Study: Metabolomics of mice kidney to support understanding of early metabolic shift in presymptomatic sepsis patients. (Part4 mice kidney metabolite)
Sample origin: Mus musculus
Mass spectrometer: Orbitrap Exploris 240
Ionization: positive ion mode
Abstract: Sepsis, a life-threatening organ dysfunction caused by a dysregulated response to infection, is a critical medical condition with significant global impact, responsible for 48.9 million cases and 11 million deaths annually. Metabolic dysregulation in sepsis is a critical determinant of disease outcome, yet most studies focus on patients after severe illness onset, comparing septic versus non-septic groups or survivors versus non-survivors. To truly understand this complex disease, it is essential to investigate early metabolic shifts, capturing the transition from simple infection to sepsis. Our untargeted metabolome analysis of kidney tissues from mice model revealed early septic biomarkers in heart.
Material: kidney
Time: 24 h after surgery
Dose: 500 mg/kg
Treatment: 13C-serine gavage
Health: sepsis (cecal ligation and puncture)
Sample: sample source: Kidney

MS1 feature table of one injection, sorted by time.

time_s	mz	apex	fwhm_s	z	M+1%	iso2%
332	521.753	4.5e5	3	-	-	-
333	209.102	1.9e6	3	-	-	-
333	307.709	1.6e6	3	2	27	-
333	251.106	1.4e6	3	-	-	-
333	399.185	1.3e6	3	-	-	-
333	290.160	8.5e5	6	-	-	-
333	389.252	7.8e5	5	-	-	-
333	163.096	5.7e5	3	-	-	-
333	390.188	5.3e5	3	-	-	-
333	450.306	5.2e5	3	-	-	-
333	509.314	4.8e5	3	-	-	-
333	375.212	4.5e5	3	-	-	-
334	121.084	3.3e6	2	-	-	-
334	368.145	2.6e6	3	1	17	-
334	227.139	1.6e6	3	-	-	-
334	440.248	1.1e6	3	1	19	-
334	474.303	9.5e5	3	1	27	-
334	231.084	9.4e5	3	-	-	-
334	393.169	9.2e5	3	-	-	-
334	113.059	8.0e5	3	-	-	-
334	171.113	7.7e5	3	-	-	-
334	134.081	6.1e5	3	-	-	-
334	676.387	4.6e5	3	3	118	-
334	149.060	2.8e6	3	1	9	-
334	434.240	2.7e6	3	1	23	-
334	331.234	2.2e6	3	1	17	-
334	550.164	1.7e6	2	-	-	-
334	131.049	1.7e6	3	1	10	-
334	487.257	1.1e6	3	2	41	-
334	385.085	9.3e5	3	-	-	-
334	421.256	8.0e5	3	-	-	-
334	103.054	7.4e5	3	-	-	-
334	347.193	7.1e5	3	-	-	-
334	445.277	6.6e5	3	-	-	-
334	317.182	6.6e5	3	-	-	-
334	389.238	6.3e5	3	-	-	-
334	604.331	5.4e5	3	3	145	-
334	354.214	4.7e5	3	-	-	-
335	212.080	2.7e6	3	-	-	-
335	170.081	2.5e6	3	1	13	-
